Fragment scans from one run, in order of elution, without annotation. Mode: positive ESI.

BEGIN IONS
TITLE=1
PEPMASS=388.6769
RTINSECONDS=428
136.0755 60
137.0782 7
159.0775 17
197.1284 69
203.1041 100
225.1241 14
261.1218 8
294.1467 8
340.1476 12
366.1601 7
END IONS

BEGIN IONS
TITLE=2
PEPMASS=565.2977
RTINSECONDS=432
133.0870 31
193.0969 70
221.0908 36
226.1186 36
230.1140 100
231.1166 12
339.2021 15
446.2057 16
468.2462 33
559.2845 13
END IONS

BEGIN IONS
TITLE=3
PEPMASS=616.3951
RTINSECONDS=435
131.0894 20
133.0859 100
147.1008 26
173.1147 14
177.1130 64
191.1273 34
199.0957 17
221.1364 15
229.1539 19
249.1686 16
END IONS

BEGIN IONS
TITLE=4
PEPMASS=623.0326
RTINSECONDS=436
393.9691 22
413.9765 12
415.9716 15
455.9863 19
475.9932 21
477.9883 37
540.0038 100
541.0087 13
558.0139 34
623.0301 98
END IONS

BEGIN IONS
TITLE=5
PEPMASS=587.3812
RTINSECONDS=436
133.0856 100
147.1028 33
173.1178 22
177.1126 84
178.1137 14
191.1248 38
209.1257 16
244.1330 18
449.2739 15
558.0147 23
END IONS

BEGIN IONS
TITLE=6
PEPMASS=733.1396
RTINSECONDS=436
129.0923 15
133.0860 100
147.1008 42
177.1119 52
191.1294 19
205.1433 23
229.1544 14
235.1518 13
341.1800 16
453.1909 13
END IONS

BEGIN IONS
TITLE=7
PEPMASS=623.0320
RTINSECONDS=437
331.9544 12
393.9693 26
413.9751 15
415.9721 13
455.9875 23
475.9919 24
477.9881 41
540.0056 97
558.0137 35
623.0306 100
END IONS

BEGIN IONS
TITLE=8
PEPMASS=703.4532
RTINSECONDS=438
133.0854 99
147.1003 34
173.1164 17
177.1107 100
191.1287 28
205.1433 18
221.0956 16
221.1389 21
235.1516 19
244.1270 19
END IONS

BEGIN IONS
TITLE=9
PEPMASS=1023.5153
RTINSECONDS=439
229.1534 5
244.1320 6
245.1143 10
331.1585 6
344.1798 6
583.3202 5
827.4307 5
828.4384 5
910.4319 6
1023.5176 100
END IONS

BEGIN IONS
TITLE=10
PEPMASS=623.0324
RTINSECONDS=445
393.9706 19
413.9760 15
415.9753 13
455.9864 18
475.9919 23
477.9888 38
540.0059 100
541.0070 11
558.0164 31
623.0303 87
END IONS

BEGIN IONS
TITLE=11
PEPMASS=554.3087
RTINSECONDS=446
154.1244 13
177.1119 18
182.1193 16
245.1144 100
253.1921 12
342.1794 32
360.1898 24
427.2713 15
455.2677 22
472.2948 13
END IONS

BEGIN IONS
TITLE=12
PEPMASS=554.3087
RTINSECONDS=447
133.0857 16
154.1219 15
182.1174 22
245.1135 100
246.1155 18
263.1384 29
281.1860 18
342.1778 26
360.1901 27
455.2637 21
END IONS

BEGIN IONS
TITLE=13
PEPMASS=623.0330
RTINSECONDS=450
393.9706 21
413.9749 14
415.9749 13
455.9880 19
475.9951 22
477.9901 39
540.0059 100
541.0089 11
558.0172 35
623.0317 89
END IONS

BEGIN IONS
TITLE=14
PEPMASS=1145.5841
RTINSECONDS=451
227.1067 3
229.1547 5
245.1170 6
344.1821 4
428.2092 4
453.1775 4
455.2501 4
583.3189 4
827.4300 4
1145.5919 100
END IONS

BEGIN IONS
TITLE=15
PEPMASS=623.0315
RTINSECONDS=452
331.9535 15
393.9705 22
413.9768 18
415.9732 17
455.9853 21
475.9915 22
477.9889 40
540.0054 100
558.0149 38
623.0316 95
END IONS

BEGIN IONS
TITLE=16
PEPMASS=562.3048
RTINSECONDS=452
133.0651 37
133.0851 32
177.1124 26
199.1031 36
227.1000 27
229.1546 100
245.1299 39
295.1624 43
344.1873 40
455.2622 27
END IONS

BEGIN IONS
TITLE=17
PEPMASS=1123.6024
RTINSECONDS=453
295.1673 76
344.1804 72
392.2145 60
472.2431 37
511.2882 34
539.2875 100
583.3266 51
652.3671 93
653.3694 43
780.4310 40
END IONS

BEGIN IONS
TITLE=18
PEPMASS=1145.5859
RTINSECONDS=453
336.2037 6
344.1811 11
376.1786 7
383.2190 6
453.1782 10
539.2866 7
773.3770 6
780.4471 7
1046.5125 9
1145.5757 100
END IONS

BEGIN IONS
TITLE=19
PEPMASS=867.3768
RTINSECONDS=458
103.0756 6
229.1518 13
230.1125 8
244.1276 14
397.2253 6
437.1915 78
438.1949 21
453.1693 100
454.1710 40
455.1678 14
END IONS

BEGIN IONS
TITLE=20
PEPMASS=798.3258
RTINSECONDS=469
116.0714 5
133.0851 8
229.1544 9
437.1933 5
459.1813 34
460.1883 6
528.2020 11
556.2036 10
574.2130 21
798.3343 100
END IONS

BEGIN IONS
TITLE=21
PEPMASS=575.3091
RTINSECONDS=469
177.1108 14
183.1500 13
185.0566 10
211.1421 10
215.1383 100
216.1426 12
226.1552 12
230.1139 11
270.1453 17
308.1976 9
END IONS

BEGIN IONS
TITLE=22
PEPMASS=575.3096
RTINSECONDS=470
183.1454 9
215.1374 100
216.1419 19
223.1578 10
226.1522 11
251.1531 8
254.1490 8
270.1458 20
409.2449 11
537.2978 13
END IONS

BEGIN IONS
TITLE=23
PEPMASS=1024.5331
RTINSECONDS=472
245.1128 100
295.1631 83
392.2174 77
511.2876 33
539.2867 69
540.2878 41
583.3244 54
584.3278 25
652.3672 75
653.3760 36
END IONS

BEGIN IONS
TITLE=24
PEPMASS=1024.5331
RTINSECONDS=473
245.1139 64
295.1640 85
355.1581 32
392.2180 71
511.2908 35
539.2858 100
540.2871 44
583.3245 72
652.3662 68
653.3680 28
END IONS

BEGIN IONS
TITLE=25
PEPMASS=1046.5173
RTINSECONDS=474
204.0897 3
229.1535 5
230.1092 3
245.1147 18
326.2032 3
344.1841 4
373.1729 4
583.3214 3
827.4305 5
1046.5114 100
END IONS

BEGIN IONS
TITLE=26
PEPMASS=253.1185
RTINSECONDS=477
112.0401 49
115.9642 6
119.0148 8
122.0210 8
140.0357 68
151.0498 23
189.0984 9
205.1198 11
207.1144 100
208.1221 7
END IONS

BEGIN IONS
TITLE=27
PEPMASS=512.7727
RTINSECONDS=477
120.0816 10
217.1319 20
245.1108 100
246.1184 9
283.1307 21
295.1678 27
342.1858 20
358.2036 15
392.2141 12
455.2588 12
END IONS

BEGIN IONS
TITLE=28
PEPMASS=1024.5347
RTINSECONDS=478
245.1137 62
295.1656 100
314.1867 27
392.2177 96
511.2897 46
539.2861 99
540.2910 29
583.3251 62
652.3693 66
653.3712 27
END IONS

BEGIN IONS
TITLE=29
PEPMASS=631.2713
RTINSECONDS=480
147.0751 9
183.0914 12
184.0759 18
185.0799 10
229.0970 100
229.1515 9
230.1000 25
241.0801 16
242.0882 8
258.1052 11
END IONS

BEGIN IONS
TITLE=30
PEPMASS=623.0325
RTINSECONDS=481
331.9548 13
393.9706 25
413.9761 16
415.9731 13
455.9892 21
475.9945 21
477.9910 38
540.0070 100
558.0167 28
623.0333 86
END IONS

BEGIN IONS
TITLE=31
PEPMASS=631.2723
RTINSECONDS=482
183.0950 9
183.1482 9
184.0777 20
188.0697 7
229.0966 100
230.1003 9
241.0848 13
258.1072 12
259.1113 9
328.1623 7
END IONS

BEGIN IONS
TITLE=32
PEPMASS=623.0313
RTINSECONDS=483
331.9563 12
393.9708 21
413.9781 12
415.9733 16
455.9892 21
475.9953 23
477.9908 42
540.0067 100
558.0185 36
623.0329 95
END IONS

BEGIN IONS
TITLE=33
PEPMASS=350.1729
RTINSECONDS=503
105.0687 10
113.0358 15
115.0375 8
124.1122 57
125.1164 11
136.0519 100
138.0515 22
168.1017 8
219.1011 7
236.1021 12
END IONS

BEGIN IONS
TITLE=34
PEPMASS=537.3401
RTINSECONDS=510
153.1150 8
159.0787 8
175.1184 9
177.1420 9
229.1511 8
262.1233 7
282.2745 12
310.1344 7
491.2809 7
537.3369 100
END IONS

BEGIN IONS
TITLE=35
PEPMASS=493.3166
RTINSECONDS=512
155.0692 8
216.0978 5
228.1265 5
280.0979 5
292.2046 16
306.0932 7
432.2051 11
434.1996 6
446.3444 13
493.3093 100
END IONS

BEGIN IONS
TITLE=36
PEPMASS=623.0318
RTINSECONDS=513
393.9700 22
413.9782 12
415.9718 14
455.9869 18
475.9940 23
477.9893 42
540.0067 95
541.0087 12
558.0177 32
623.0327 100
END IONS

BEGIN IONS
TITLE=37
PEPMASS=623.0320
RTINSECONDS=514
393.9701 23
413.9776 11
415.9729 14
455.9891 21
475.9931 25
477.9883 39
540.0057 99
541.0109 11
558.0154 34
623.0309 100
END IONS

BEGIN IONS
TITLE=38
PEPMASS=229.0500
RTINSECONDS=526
107.0625 19
124.0916 10
142.0675 9
148.0881 15
172.0851 8
182.0821 11
182.1520 11
183.0915 100
184.0946 8
227.0979 7
END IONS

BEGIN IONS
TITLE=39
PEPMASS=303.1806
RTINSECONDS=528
121.0139 7
139.0251 5
155.0199 23
157.0160 6
158.0827 4
171.0146 100
189.0301 5
221.1033 6
237.0957 18
238.1027 6
END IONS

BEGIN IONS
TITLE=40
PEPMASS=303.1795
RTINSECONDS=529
153.0027 8
155.0193 27
163.0873 6
171.0145 100
172.0112 13
221.1013 15
222.1053 6
237.0931 25
238.1058 7
303.1833 7
END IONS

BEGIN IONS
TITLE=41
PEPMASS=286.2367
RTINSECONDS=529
110.0692 20
124.0906 7
137.0108 7
153.0084 6
155.0182 58
156.0140 7
171.0150 100
172.0117 13
173.0111 10
237.0988 7
END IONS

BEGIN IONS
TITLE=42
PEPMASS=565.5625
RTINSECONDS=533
133.0659 13
245.1317 12
280.1454 12
281.2972 28
282.2796 100
283.2798 26
299.3057 31
309.3184 16
310.3105 82
311.3040 14
END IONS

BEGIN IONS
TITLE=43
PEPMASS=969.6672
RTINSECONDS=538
115.0686 6
229.1563 10
244.1253 8
330.1180 6
344.1820 9
428.2022 8
441.2545 5
926.4627 6
967.6708 6
969.6652 100
END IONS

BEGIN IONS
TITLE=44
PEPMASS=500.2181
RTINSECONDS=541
132.1012 13
166.0741 9
261.0650 4
369.1256 100
370.1277 24
371.1299 10
END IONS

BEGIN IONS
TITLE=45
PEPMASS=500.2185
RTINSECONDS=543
132.1021 10
261.0696 8
369.1243 100
370.1277 27
371.1387 4
461.2715 4
END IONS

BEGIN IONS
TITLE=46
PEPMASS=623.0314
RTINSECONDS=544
393.9700 24
413.9766 15
415.9724 14
455.9884 20
475.9940 22
477.9894 40
540.0052 100
541.0098 12
558.0142 33
623.0323 95
END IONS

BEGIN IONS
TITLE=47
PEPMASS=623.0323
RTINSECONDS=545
331.9548 14
393.9702 23
413.9775 18
415.9731 12
455.9877 22
475.9932 20
477.9886 37
540.0063 100
558.0163 35
623.0309 95
END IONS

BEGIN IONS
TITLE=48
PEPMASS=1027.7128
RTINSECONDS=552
117.0903 13
200.0303 9
216.0600 7
245.1129 8
275.1245 7
583.3263 8
688.2858 8
827.4362 12
828.4142 7
1027.7061 100
END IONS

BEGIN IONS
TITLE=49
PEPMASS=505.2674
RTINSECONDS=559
123.1167 4
124.1112 22
136.0521 100
138.0499 27
162.0696 8
218.1309 5
END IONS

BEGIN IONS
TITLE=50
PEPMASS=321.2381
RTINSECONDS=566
103.0623 6
111.0881 6
120.0806 100
121.0838 15
131.0460 8
149.0562 5
166.0871 36
189.1060 5
319.1135 6
319.1642 16
END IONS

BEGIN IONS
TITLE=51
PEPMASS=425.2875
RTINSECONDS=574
112.0769 4
133.0635 3
197.1340 2
213.0070 4
214.0153 3
229.0087 3
247.0109 4
267.1313 3
324.3254 14
425.2866 100
END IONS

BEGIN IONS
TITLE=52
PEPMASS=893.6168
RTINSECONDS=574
132.0173 3
251.0671 3
383.2339 4
414.1982 3
490.2702 3
531.2236 3
537.1924 3
707.2391 3
875.4175 3
893.6189 100
END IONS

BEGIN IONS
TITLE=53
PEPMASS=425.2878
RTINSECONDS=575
199.0669 2
211.0933 3
241.1169 3
248.0640 2
267.1071 3
311.1223 2
324.3282 23
364.1750 2
391.2358 2
425.2847 100
END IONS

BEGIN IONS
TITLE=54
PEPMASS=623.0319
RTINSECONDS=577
393.9702 20
413.9749 12
415.9719 13
455.9853 20
475.9950 26
477.9887 36
540.0052 100
541.0083 13
558.0172 35
623.0304 97
END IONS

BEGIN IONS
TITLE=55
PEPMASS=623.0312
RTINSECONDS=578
331.9539 14
393.9703 23
413.9776 13
415.9721 14
455.9873 21
475.9934 24
477.9891 39
540.0055 100
558.0165 34
623.0321 93
END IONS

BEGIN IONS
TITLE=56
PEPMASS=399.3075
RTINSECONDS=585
124.0837 5
143.1131 5
213.0610 5
239.1106 7
244.0682 5
268.1302 5
291.1773 6
336.2326 11
354.1813 5
399.3093 100
END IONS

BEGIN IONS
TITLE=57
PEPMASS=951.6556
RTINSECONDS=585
115.0759 2
157.1205 3
188.1053 2
204.0610 2
243.0588 2
291.0421 2
479.2496 2
951.6555 100
END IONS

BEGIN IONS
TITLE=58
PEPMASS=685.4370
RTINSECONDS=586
120.0809 4
155.0820 3
211.1454 3
215.1412 3
229.1507 5
230.1113 3
257.1181 3
310.3117 6
420.0991 3
685.4314 100
END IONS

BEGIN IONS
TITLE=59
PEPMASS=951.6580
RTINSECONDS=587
157.1230 2
158.1286 2
199.0868 2
244.1267 2
272.1550 2
291.0433 2
488.1410 2
770.3351 2
893.6084 2
951.6584 100
END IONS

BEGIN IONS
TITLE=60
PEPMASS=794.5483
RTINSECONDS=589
132.1019 42
495.2642 64
496.2687 31
551.3268 100
552.3336 48
553.3287 14
607.3896 99
608.3900 50
663.4529 70
664.4489 26
END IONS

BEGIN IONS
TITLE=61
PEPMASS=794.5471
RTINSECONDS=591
132.1014 28
439.2046 11
495.2646 69
496.2690 19
551.3280 100
552.3312 31
607.3893 79
608.3925 36
663.4512 58
664.4536 27
END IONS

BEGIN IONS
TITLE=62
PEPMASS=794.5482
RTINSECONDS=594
132.1020 28
495.2654 68
496.2684 23
551.3260 100
552.3315 34
607.3885 91
608.3923 38
609.3941 13
663.4503 56
664.4541 28
END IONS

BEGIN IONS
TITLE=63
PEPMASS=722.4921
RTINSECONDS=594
439.2057 15
495.2664 100
496.2699 29
551.3291 90
552.3337 33
607.3925 71
608.3943 29
663.4547 38
664.4597 15
685.4356 97
END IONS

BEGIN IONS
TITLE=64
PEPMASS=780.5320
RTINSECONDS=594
118.0858 12
439.2029 15
495.2631 74
496.2727 29
551.3279 100
552.3337 29
607.3894 87
608.3943 37
663.4525 64
664.4546 26
END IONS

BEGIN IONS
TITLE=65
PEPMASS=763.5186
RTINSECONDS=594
98.0721 17
101.0715 100
101.1092 7
102.0777 16
102.0904 28
495.2625 14
551.3289 14
552.3384 8
607.3882 25
663.4448 9
END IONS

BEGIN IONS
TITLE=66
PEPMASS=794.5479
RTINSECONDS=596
132.1018 26
439.2035 9
495.2649 66
496.2679 21
551.3278 100
552.3297 36
607.3901 92
608.3938 42
663.4520 66
664.4558 27
END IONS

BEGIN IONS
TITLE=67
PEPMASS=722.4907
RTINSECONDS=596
439.2041 16
495.2667 99
496.2702 31
551.3296 100
552.3323 38
607.3925 83
608.3956 32
663.4562 40
664.4574 20
685.4367 96
END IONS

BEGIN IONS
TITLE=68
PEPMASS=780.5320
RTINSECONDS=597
118.0877 20
439.2032 18
495.2654 84
496.2705 29
551.3291 100
552.3323 38
607.3901 87
608.3956 30
663.4539 60
664.4568 25
END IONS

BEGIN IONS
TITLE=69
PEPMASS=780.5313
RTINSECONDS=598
118.0859 20
439.2007 13
495.2643 90
496.2696 24
551.3262 100
552.3311 40
607.3903 98
608.3936 35
663.4520 52
664.4559 24
END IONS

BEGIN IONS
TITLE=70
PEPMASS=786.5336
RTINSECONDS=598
124.0873 100
125.0825 39
495.2668 17
496.2706 5
551.3279 24
552.3320 7
607.3902 19
608.3926 8
663.4549 13
664.4594 5
END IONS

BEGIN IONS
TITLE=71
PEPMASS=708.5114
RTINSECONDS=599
244.1316 13
439.2000 18
495.2659 100
496.2702 32
551.3267 98
552.3312 37
607.3894 63
608.3901 27
663.4568 45
664.4565 19
END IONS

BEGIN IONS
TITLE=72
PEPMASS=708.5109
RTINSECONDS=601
244.1300 27
439.1971 17
495.2667 100
496.2752 18
551.3275 96
552.3316 37
607.3921 66
608.3923 38
663.4503 28
664.4587 24
END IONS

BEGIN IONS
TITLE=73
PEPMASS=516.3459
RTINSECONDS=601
115.0740 8
149.0238 8
157.1259 12
245.1248 7
295.1794 7
347.1428 26
403.2040 32
429.2700 7
459.2646 17
516.3431 100
END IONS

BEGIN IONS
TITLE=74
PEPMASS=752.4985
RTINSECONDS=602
439.1996 12
495.2678 57
496.2675 20
551.3298 100
552.3356 38
607.3931 86
608.3939 29
663.4595 47
664.4604 15
685.4308 10
END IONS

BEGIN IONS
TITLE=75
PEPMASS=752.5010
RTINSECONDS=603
439.2001 26
495.2657 93
496.2683 38
497.2727 9
551.3292 100
552.3316 42
607.3927 78
608.3947 36
663.4553 48
664.4542 21
END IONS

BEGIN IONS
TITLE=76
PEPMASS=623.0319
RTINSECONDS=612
393.9712 19
413.9776 15
415.9722 14
455.9874 16
475.9942 22
477.9889 38
540.0063 95
541.0095 18
558.0165 38
623.0316 100
END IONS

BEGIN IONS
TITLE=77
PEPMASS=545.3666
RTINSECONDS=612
157.1226 9
215.1647 6
273.2039 3
353.2176 4
371.2345 6
429.2814 5
430.2906 3
487.3283 3
543.3589 3
545.3650 100
END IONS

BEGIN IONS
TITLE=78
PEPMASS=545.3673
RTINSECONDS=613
117.0931 2
119.0845 3
157.1221 11
215.1644 4
255.1598 2
281.1213 2
371.2509 2
429.2823 3
543.3851 3
545.3669 100
END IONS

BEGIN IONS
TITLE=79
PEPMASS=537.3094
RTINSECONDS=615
97.0668 1
157.1221 2
240.2321 1
281.2983 3
282.2793 22
283.2808 5
299.3107 2
429.2786 1
469.3285 1
537.3138 100
END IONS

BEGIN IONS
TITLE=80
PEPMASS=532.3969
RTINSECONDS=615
157.1251 23
347.1488 21
348.1458 19
403.2038 100
404.2111 20
459.2657 99
460.2708 13
489.2670 32
515.3302 42
516.3342 18
END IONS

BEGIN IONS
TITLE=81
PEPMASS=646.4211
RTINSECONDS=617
132.1007 8
291.0814 6
347.1396 38
348.1553 6
403.2039 100
404.2106 28
459.2657 54
460.2718 14
515.3310 41
516.3333 8
END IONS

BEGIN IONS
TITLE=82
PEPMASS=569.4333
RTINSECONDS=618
157.1015 64
219.1732 26
251.1413 36
282.2787 23
284.2912 14
307.2084 38
311.3044 12
363.2694 95
364.2722 28
569.4330 100
END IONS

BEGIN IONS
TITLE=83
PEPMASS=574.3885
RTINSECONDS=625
115.0775 7
118.0907 4
157.1241 14
175.1366 4
215.1636 7
216.1690 5
295.1912 4
371.2391 6
572.0236 5
574.3917 100
END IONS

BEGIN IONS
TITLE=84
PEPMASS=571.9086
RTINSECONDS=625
157.1227 100
158.1271 20
215.1653 18
233.1778 14
371.2436 18
429.2800 14
487.3195 13
563.3721 13
569.2878 14
569.5686 14
END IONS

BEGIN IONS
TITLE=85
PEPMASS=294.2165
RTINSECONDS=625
125.0705 21
137.0678 16
162.0948 9
193.1319 29
221.1636 30
247.1488 40
248.1432 16
249.1581 100
250.1606 16
294.2169 35
END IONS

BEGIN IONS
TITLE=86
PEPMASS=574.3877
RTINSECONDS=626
115.0757 5
132.1041 3
157.1233 11
158.1274 3
215.1645 4
371.2377 3
389.2474 2
563.3731 4
572.0438 4
574.3881 100
END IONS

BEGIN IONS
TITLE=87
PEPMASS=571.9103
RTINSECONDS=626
115.0763 19
157.1228 100
175.1367 10
215.1656 47
233.1722 17
273.2095 12
331.2475 13
429.2841 25
447.3003 11
569.5703 11
END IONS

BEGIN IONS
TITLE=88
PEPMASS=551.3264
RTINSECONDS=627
137.0609 2
166.0834 3
169.0864 4
244.0198 3
269.2293 2
270.1775 3
299.1784 2
549.2846 3
549.3713 3
551.3284 100
END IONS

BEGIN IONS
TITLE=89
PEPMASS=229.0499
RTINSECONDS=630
109.0780 7
130.0769 7
148.0880 44
149.0801 8
183.0914 100
184.0977 13
188.0923 7
189.1119 10
214.1106 14
227.0959 12
END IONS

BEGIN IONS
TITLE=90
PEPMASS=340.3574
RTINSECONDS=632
134.0964 28
183.1147 4
267.2025 6
276.1562 4
294.1754 5
298.1673 5
338.2834 100
340.3591 59
END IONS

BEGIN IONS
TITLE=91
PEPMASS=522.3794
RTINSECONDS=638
132.1015 11
149.0235 100
150.0284 7
167.0327 19
END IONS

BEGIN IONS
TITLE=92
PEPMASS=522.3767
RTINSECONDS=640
107.0518 6
132.0939 9
149.0244 100
150.0280 21
262.1488 5
265.0734 8
268.0793 9
279.1405 6
313.0802 6
482.2909 6
END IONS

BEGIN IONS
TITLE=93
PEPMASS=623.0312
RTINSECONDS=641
331.9538 15
393.9707 23
413.9785 15
415.9734 14
455.9871 21
475.9938 26
477.9906 37
540.0060 100
558.0181 38
623.0320 95
END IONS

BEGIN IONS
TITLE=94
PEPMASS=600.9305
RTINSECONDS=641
115.0756 18
117.0897 19
157.1234 100
215.1615 34
233.1754 15
353.2367 14
371.2373 13
429.2859 17
487.3261 15
527.3746 13
END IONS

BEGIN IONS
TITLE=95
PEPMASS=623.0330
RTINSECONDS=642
393.9701 25
413.9760 16
415.9735 16
455.9879 19
475.9937 23
477.9907 38
540.0054 99
541.0085 13
558.0166 32
623.0330 100
END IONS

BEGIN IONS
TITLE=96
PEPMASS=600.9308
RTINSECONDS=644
115.0748 13
117.0888 17
157.1216 100
158.1254 12
177.1195 15
215.1631 48
353.2258 20
371.2404 24
429.2793 22
487.3202 15
END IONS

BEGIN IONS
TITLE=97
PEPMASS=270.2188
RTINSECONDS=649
140.1084 34
167.1179 10
168.1013 35
207.1503 15
212.1287 11
213.1207 9
225.1587 100
226.1429 40
230.1381 23
270.2163 15
END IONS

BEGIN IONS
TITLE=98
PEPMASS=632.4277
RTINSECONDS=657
157.1230 29
158.1282 6
206.1383 5
215.1645 7
273.2016 6
295.1888 6
353.2333 7
371.2387 8
429.2938 11
632.4266 100
END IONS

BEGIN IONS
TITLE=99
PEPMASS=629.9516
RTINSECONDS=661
115.0776 11
157.1216 100
158.1228 12
177.1165 12
206.1409 21
215.1667 27
233.1716 12
371.2412 15
429.2813 27
487.3266 13
END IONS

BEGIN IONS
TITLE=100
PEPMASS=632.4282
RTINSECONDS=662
99.0818 1
115.0755 2
157.1231 13
158.1253 2
215.1608 4
295.1874 2
353.2289 2
371.2405 2
429.2810 2
632.4290 100
END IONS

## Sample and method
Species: Cutibacterium acnes
Instrument: maXis
Method: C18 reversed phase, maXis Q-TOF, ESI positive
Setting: anaerobic
Material: culture XAD16 extract
Strain: KPA171202
Extract: methanol-water (4:1)
Treatment: monoculture
Medium: BHI with XAD16
Data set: C.acnes and S.aureus BHI coculture Pre XAD
